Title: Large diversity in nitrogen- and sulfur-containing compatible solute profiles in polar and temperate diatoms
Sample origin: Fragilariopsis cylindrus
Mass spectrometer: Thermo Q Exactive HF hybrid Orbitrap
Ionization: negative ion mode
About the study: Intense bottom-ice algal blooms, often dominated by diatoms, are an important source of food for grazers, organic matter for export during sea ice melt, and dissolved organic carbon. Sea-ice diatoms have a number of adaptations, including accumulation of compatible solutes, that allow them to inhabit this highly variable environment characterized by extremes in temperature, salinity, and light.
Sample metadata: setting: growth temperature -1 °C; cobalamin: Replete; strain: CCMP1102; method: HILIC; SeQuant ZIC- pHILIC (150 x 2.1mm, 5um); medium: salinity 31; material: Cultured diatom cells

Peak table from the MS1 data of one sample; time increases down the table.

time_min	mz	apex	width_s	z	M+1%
9.05	151.062	4.7e4	5	-	-
9.05	108.056	4.7e4	17	-	-
9.05	185.083	4.4e4	6	-	-
9.05	154.087	4.2e4	6	-	-
9.05	108.039	2.8e4	8	-	-
9.07	328.484	4.2e4	13	-	-
9.07	199.170	3.4e4	7	-	-
9.08	239.113	2.6e4	14	-	-
9.08	242.104	2.4e4	7	-	-
9.10	105.018	3.0e5	18	-	-
9.10	60.983	2.7e5	11	-	-
9.10	216.099	1.3e5	21	-	-
9.10	212.023	5.0e4	10	-	-
9.10	108.919	4.7e4	14	-	-
9.12	195.976	1.7e5	23	-	-
9.12	150.030	5.4e4	12	-	-
9.12	301.983	4.4e4	16	-	-
9.12	462.990	3.3e4	11	-	-
9.12	116.034	3.0e4	13	-	-
9.13	142.972	2.2e5	25	-	-
9.13	329.483	4.6e4	11	-	-
9.13	268.902	3.7e4	22	-	-
9.13	99.969	3.4e4	10	-	-
9.13	91.966	3.4e4	9	-	-
9.13	177.859	3.2e4	15	-	-
9.13	99.925	3.0e4	15	-	-
9.15	187.097	1.9e5	22	-	-
9.15	197.973	8.5e4	26	-	-
9.15	174.860	3.4e4	11	-	-
9.16	144.969	8.4e4	22	-	-
9.16	61.037	3.8e4	5	-	-
9.16	111.926	2.5e4	5	-	-
9.18	74.939	2.2e5	35	-	-
9.18	157.907	9.8e4	19	-	-
9.18	125.945	6.0e4	26	-	-
9.18	98.973	5.1e4	31	-	-
9.18	106.922	4.1e4	14	-	-
9.18	256.237	3.8e4	8	-	-
9.19	61.001	1.7e5	5	-	-
9.19	112.922	1.5e5	39	-	-
9.19	112.998	1.5e5	135	-	-
9.19	123.948	6.3e4	31	-	-
9.19	355.985	2.6e4	5	-	-
9.21	87.971	2.2e5	29	-	-
9.21	140.975	2.1e5	23	-	-
9.21	89.969	1.6e5	22	-	-
9.21	193.979	1.5e5	22	-	-
9.21	330.482	4.9e4	15	-	-
9.22	148.863	7.0e4	21	-	-
9.24	155.910	1.2e5	15	-	-
9.24	112.984	1.0e5	55	-	-
9.25	144.869	2.1e5	34	-	-
9.25	146.866	1.8e5	45	-	-
9.25	250.049	4.8e4	35	-	-
9.25	166.061	3.6e4	6	-	-
9.27	134.883	1.8e5	17	-	-
9.27	160.062	7.5e4	7	-	-
9.27	237.089	3.6e4	7	-	-
9.28	61.018	1.2e5	7	-	-
9.28	137.986	5.2e4	5	-	-
9.30	168.009	1.4e5	13	-	-
9.30	154.947	7.0e4	10	-	-
9.31	60.967	2.5e5	16	-	-
9.31	110.925	1.8e5	25	-	-
9.31	209.934	1.0e5	5	-	-
9.31	162.842	9.1e4	9	-	-
9.31	268.902	6.4e4	6	-	-
9.31	201.088	5.8e4	6	-	-
9.33	210.931	4.2e5	6	-	-
9.33	184.007	4.0e5	86	-	-
9.33	237.124	2.9e5	10	-	-
9.33	205.083	2.8e5	11	-	-
9.33	273.990	2.1e5	5	-	-
9.33	119.049	1.8e5	8	-	-
9.33	179.034	1.6e5	12	-	-
9.33	262.105	1.3e5	9	-	-
9.33	168.077	1.3e5	6	-	-
9.33	207.978	1.3e5	7	-	-
9.33	160.051	1.2e5	10	-	-
9.33	135.044	1.1e5	4	-	-
9.33	210.078	1.0e5	7	-	-
9.33	133.040	9.8e4	11	-	-
9.33	133.013	9.6e4	14	-	-
9.33	330.919	9.2e4	6	-	-
9.33	259.130	9.1e4	9	-	-
9.33	135.067	8.8e4	16	-	-
9.33	190.073	8.6e4	11	-	-
9.33	314.906	7.2e4	4	-	-
9.33	181.028	5.5e4	4	-	-
9.34	211.001	3.0e5	10	-	-
9.34	188.092	2.2e5	9	-	-
9.34	60.869	2.2e5	4	-	-
9.34	168.012	2.0e5	9	-	-
9.34	275.987	1.5e5	8	-	-
9.34	79.956	1.4e5	8	-	-
9.34	312.909	1.4e5	7	-	-
9.34	242.104	1.3e5	6	-	-
9.34	202.083	1.2e5	6	-	-
9.34	61.036	1.1e5	6	-	-
9.34	260.126	9.6e4	7	-	-
9.34	419.087	8.8e4	5	-	-
9.34	203.093	8.3e4	12	-	-
9.34	224.959	6.8e4	10	-	-
9.36	60.983	5.2e5	8	-	-
9.36	226.969	2.8e5	8	-	-
9.36	335.034	1.7e5	7	-	-
9.36	168.835	1.2e5	11	-	-
9.36	282.085	1.2e5	9	-	-
9.36	209.975	1.1e5	8	-	-
9.36	318.061	1.1e5	6	-	-
9.36	164.035	9.7e4	6	-	-
9.36	100.003	8.0e4	5	-	-
9.36	414.975	7.8e4	6	-	-
9.36	111.008	7.1e4	9	-	-
9.36	201.077	6.5e4	9	-	-
9.36	284.928	6.0e4	6	-	-
9.37	99.008	6.0e5	9	-	-
9.37	130.040	5.0e5	8	-	-
9.37	131.035	5.0e5	8	-	-
9.37	357.016	4.8e5	8	-	-
9.37	120.056	4.5e5	16	-	-
9.37	163.062	4.2e5	14	-	-
9.37	136.051	4.2e5	7	-	-
9.37	67.018	3.1e5	10	-	-
9.37	118.040	3.1e5	22	-	-
9.37	101.023	2.8e5	13	-	-
9.37	122.035	2.8e5	11	-	-
9.37	189.077	2.2e5	7	-	-
9.37	144.056	2.1e5	15	-	-
9.37	170.833	1.8e5	10	-	-
9.37	161.008	1.8e5	5	-	-
9.37	72.992	1.6e5	47	-	-
9.37	246.110	1.5e5	7	-	-
9.37	144.029	1.4e5	7	-	-
9.37	140.046	1.2e5	8	-	-
9.37	89.013	1.1e5	11	-	-
9.37	213.088	1.1e5	10	-	-
9.37	184.062	1.0e5	10	-	-
9.37	146.035	9.7e4	18	-	-
9.37	97.040	7.7e4	11	-	-
9.37	239.106	6.0e4	12	-	-
9.39	132.867	6.1e5	22	-	-
9.39	147.029	4.9e5	9	-	-
9.39	71.013	4.8e5	11	-	-
9.39	121.051	4.4e5	10	-	-
9.39	157.051	3.5e5	15	-	-
9.39	87.008	3.5e5	17	-	-
9.39	171.067	3.3e5	15	-	-
9.39	159.067	2.9e5	12	-	-
9.39	135.894	2.3e5	11	-	-
9.39	90.009	1.6e5	14	-	-
9.39	172.830	1.6e5	5	-	-
9.39	239.003	1.3e5	8	-	-
9.39	232.094	1.2e5	5	-	-
9.39	327.120	9.0e4	7	-	-
9.40	61.000	6.6e5	9	-	-
9.40	65.013	6.0e5	5	-	-
9.40	92.024	5.7e5	6	-	-
9.40	148.051	5.2e5	6	-	-
9.40	169.833	3.8e5	8	-	-
9.40	133.051	3.8e5	8	-	-
9.40	167.836	2.9e5	9	-	-
9.40	65.997	2.4e5	21	-	-
9.40	66.009	2.2e5	5	-	-
9.40	138.066	2.1e5	23	-	-
9.40	93.008	1.9e5	10	-	-
9.40	171.831	1.9e5	6	-	-
9.40	117.018	1.8e5	36	-	-
9.40	108.019	1.7e5	15	-	-
9.40	125.035	1.6e5	26	-	-
9.40	96.056	1.6e5	15	-	-
9.40	111.019	1.4e5	7	-	-
9.40	172.062	1.3e5	17	-	-
9.40	149.046	1.3e5	10	-	-
9.40	121.040	1.1e5	13	-	-
9.40	172.028	1.0e5	20	-	-
9.40	173.828	9.5e4	4	-	-
9.40	123.019	9.0e4	8	-	-
9.40	108.056	8.8e4	6	-	-
9.40	225.089	8.7e4	11	-	-
9.40	84.019	8.5e4	6	-	-
9.42	225.017	5.3e5	13	-	-
9.42	238.025	1.5e5	13	-	-
9.42	369.014	1.2e5	4	-	-
9.42	132.899	1.1e5	10	-	-
9.43	60.978	1.7e5	24	-	-
9.43	73.028	1.1e5	16	-	-
9.45	192.988	2.3e5	5	-	-
9.45	227.442	1.9e5	20	-	-
9.45	88.003	1.3e5	13	-	-
9.46	157.123	2.2e5	62	-	-
9.46	271.068	1.7e5	12	-	-
9.46	279.053	1.6e5	10	-	-
9.46	146.024	1.1e5	11	-	-
9.46	251.991	1.0e5	7	-	-
9.48	60.967	6.2e5	12	-	-
9.48	105.045	3.1e5	13	-	-
9.48	325.033	2.0e5	9	-	-
9.48	61.036	1.9e5	8	-	-
9.48	141.000	1.5e5	55	-	-
9.48	177.078	1.1e5	4	-	-
9.48	173.046	1.0e5	14	-	-
9.49	293.049	3.4e5	7	-	-
9.49	202.048	2.7e5	5	-	-
9.49	191.056	2.0e5	19	-	-
9.49	121.099	1.6e5	13	-	-
9.49	256.236	1.0e5	7	-	-
9.51	220.007	3.0e5	16	-	-
9.51	114.935	2.0e5	25	-	-
9.51	146.071	1.6e5	17	-	-
9.51	96.008	1.5e5	33	-	-
9.52	75.008	6.4e5	20	-	-
9.52	137.033	2.8e5	17	-	-
9.52	284.268	8.7e4	15	-	-
9.52	283.630	8.4e4	14	-	-
9.54	308.995	1.7e5	7	-	-
9.54	188.995	1.7e5	15	-	-
9.54	157.011	1.5e5	20	-	-
9.54	61.010	1.5e5	11	-	-
9.55	81.045	2.2e5	14	-	-
9.55	61.027	2.0e5	14	-	-
9.55	172.046	1.2e5	13	-	-
9.55	80.011	1.0e5	9	-	-
9.57	194.905	1.1e5	7	-	-
9.57	154.035	9.0e4	12	-	-
9.58	60.974	1.4e5	15	-	-
9.60	95.975	6.4e5	14	-	-
9.60	60.957	2.9e5	15	-	-
9.60	61.010	1.6e5	18	-	-
9.60	115.039	1.2e5	17	-	-
9.60	116.071	1.1e5	17	-	-
9.62	214.080	2.2e5	32	-	-
9.62	87.019	1.1e5	11	-	-
9.63	61.115	5.7e5	21	-	-
9.63	60.869	5.7e5	13	-	-
9.63	61.005	4.4e5	15	-	-
9.63	60.979	3.7e5	7	-	-
9.63	91.021	1.2e5	21	-	-
9.63	283.637	1.1e5	23	-	-
9.65	145.051	6.7e5	5	-	-
9.65	114.935	2.1e5	37	-	-
9.65	123.901	2.1e5	23	-	-
9.66	164.038	4.5e5	13	-	-
9.66	89.023	1.6e5	27	-	-
9.68	61.017	5.4e5	18	-	-
9.69	346.872	1.2e5	10	-	-
9.69	73.028	1.1e5	11	-	-
9.71	116.927	4.3e5	26	-	-
9.71	213.074	2.6e5	14	-	-
9.71	76.990	1.3e5	8	-	-
9.72	61.027	2.7e5	25	-	-
9.72	194.905	1.5e5	9	-	-
9.72	88.003	1.3e5	13	-	-
9.72	136.891	1.2e5	14	-	-
9.74	172.957	2.7e5	13	-	-
9.74	63.999	1.6e5	11	-	-
9.75	80.916	3.1e5	6	-	-
9.75	78.918	3.0e5	9	-	-
9.77	118.040	3.0e5	10	-	-
9.77	121.040	1.0e5	6	-	-
9.77	97.040	8.5e4	6	-	-
9.78	82.040	3.2e5	8	-	-
9.78	173.082	2.2e5	15	-	-
9.78	107.024	2.0e5	7	-	-
9.78	162.067	1.9e5	28	-	-
9.78	206.163	9.9e4	7	-	-
9.80	396.006	2.0e5	5	-	-
9.80	297.973	2.0e5	9	-	-
9.80	65.997	1.7e5	7	-	-
9.80	146.071	1.1e5	5	-	-
9.80	232.094	9.5e4	9	-	-
9.81	120.056	4.8e5	8	-	-
9.81	60.957	3.3e5	11	-	-
9.81	197.093	2.4e5	10	-	-
9.81	144.056	1.5e5	17	-	-
9.81	187.062	1.3e5	7	-	-
9.83	275.071	2.7e5	12	-	-
9.85	61.027	2.9e5	12	-	-
9.86	749.082	1.5e5	11	-	-
9.89	60.947	3.8e5	27	-	-
9.91	124.032	2.2e5	12	-	-
9.92	370.058	4.0e5	8	-	-
9.92	81.952	3.7e5	12	-	-
9.92	683.680	1.7e5	18	-	-
9.94	499.052	6.7e5	12	-	-
9.94	106.980	3.8e5	13	-	-
9.94	624.066	2.2e5	12	-	-
9.94	73.028	1.9e5	15	-	-
9.94	227.444	1.6e5	8	-	-
9.94	683.648	1.5e5	17	-	-
9.94	93.972	1.5e5	13	-	-
9.94	149.986	1.5e5	7	-	-
9.94	87.044	1.1e5	16	-	-
9.95	125.003	5.1e5	16	-	-
9.97	61.115	5.3e5	24	-	-
9.97	150.066	4.0e5	7	-	-
9.97	171.067	3.8e5	14	-	-
9.97	159.067	3.5e5	10	-	-
9.97	186.078	3.3e5	21	-	-
9.97	133.051	3.2e5	9	-	-
9.97	189.077	2.9e5	9	-	-
9.97	144.056	2.4e5	8	-	-
9.97	162.067	2.3e5	15	-	-
9.97	198.078	2.0e5	10	-	-
9.97	124.363	1.4e5	14	-	-
9.97	289.002	1.2e5	13	-	-
9.97	123.651	1.1e5	11	-	-
9.98	60.957	3.2e5	13	-	-
9.98	398.135	2.6e5	18	-	-
9.98	143.107	1.5e5	63	-	-
9.98	206.163	1.2e5	7	-	-
10.00	82.040	6.2e5	6	-	-
10.00	136.051	6.0e5	5	-	-
10.00	148.051	5.6e5	9	-	-
10.00	105.045	5.1e5	9	-	-
10.00	121.051	4.8e5	9	-	-
10.00	124.051	4.7e5	8	-	-
10.00	134.035	4.5e5	7	-	-
10.00	81.045	4.4e5	8	-	-
10.00	283.264	3.8e5	93	-	-
10.00	110.035	3.6e5	10	-	-
10.00	130.040	3.3e5	11	-	-
10.00	95.024	3.2e5	5	-	-
10.00	107.024	2.9e5	11	-	-
10.00	108.019	2.6e5	6	-	-
10.00	214.080	2.5e5	21	-	-
10.00	121.040	2.4e5	6	-	-
10.00	138.066	2.1e5	6	-	-
10.00	108.056	1.8e5	9	-	-
10.01	163.999	3.1e5	21	-	-
10.01	61.036	2.9e5	24	-	-
10.01	163.987	2.5e5	17	-	-
10.01	84.008	2.1e5	70	-	-
10.01	63.999	1.7e5	13	-	-
10.01	115.039	1.4e5	43	-	-
10.01	181.997	1.0e5	7	-	-
10.03	273.121	6.0e5	20	-	-
10.04	102.055	2.9e5	14	-	-
10.04	289.160	2.3e5	13	-	-
10.04	228.135	1.0e5	5	-	-
10.06	61.017	5.4e5	9	-	-
10.06	60.966	4.0e5	6	-	-
10.06	227.440	2.2e5	46	-	-
10.06	61.009	1.8e5	15	-	-
10.06	228.070	9.3e4	8	-	-
10.07	297.973	1.8e5	7	-	-
10.07	116.933	1.6e5	15	-	-
10.12	60.957	2.8e5	17	-	-
10.12	60.979	2.5e5	39	-	-
10.12	413.172	2.1e5	9	-	-
10.12	172.025	1.4e5	7	-	-
10.12	369.182	1.1e5	6	-	-
10.13	383.062	2.3e5	6	-	-
10.15	60.979	2.8e5	42	-	-
10.15	123.901	2.1e5	14	-	-
10.15	80.916	1.1e5	10	-	-
10.16	82.029	5.3e5	7	-	-
10.16	111.055	4.1e5	5	-	-
10.16	124.051	3.9e5	5	-	-
10.16	120.056	3.7e5	5	-	-
10.16	110.035	3.7e5	4	-	-
10.16	99.019	2.9e5	5	-	-
10.16	204.051	2.4e5	8	-	-
10.16	173.046	1.2e5	20	-	-
10.16	184.062	1.2e5	6	-	-
10.18	258.183	4.7e5	18	-	-
10.19	489.341	2.1e5	5	-	-
10.19	339.904	1.6e5	71	-	-
10.19	294.991	1.3e5	5	-	-
10.21	61.003	4.8e5	15	-	-
10.21	196.074	2.0e5	13	-	-
10.21	214.081	2.0e5	5	-	-
10.21	115.075	1.5e5	74	-	-
10.21	245.164	1.4e5	13	-	-
10.22	213.073	2.2e5	17	-	-
10.22	200.177	2.0e5	12	-	-
10.22	136.032	1.4e5	12	-	-
10.22	206.163	8.0e4	6	-	-
10.24	114.935	2.2e5	10	-	-
10.24	237.025	1.6e5	12	-	-
10.24	173.092	1.4e5	12	-	-
10.25	129.003	1.4e5	21	-	-
10.27	61.027	2.5e5	10	-	-
10.27	254.698	1.5e5	8	-	-
10.28	71.013	6.5e5	15	-	-
10.28	74.024	4.3e5	15	-	-
10.28	131.035	4.2e5	7	-	-
10.28	157.051	2.7e5	26	-	-
10.28	198.078	1.9e5	4	-	-
10.28	144.056	1.5e5	4	-	-
10.30	286.189	3.1e5	18	-	-
10.30	96.056	1.4e5	4	-	-
10.31	266.149	2.0e5	12	-	-
10.31	227.439	1.8e5	15	-	-
10.31	65.997	1.7e5	6	-	-
10.31	259.091	1.3e5	11	-	-
10.32	193.071	2.6e5	12	-	-
10.32	214.080	2.1e5	26	-	-
10.32	177.078	1.7e5	9	-	-
10.32	72.008	1.6e5	18	-	-
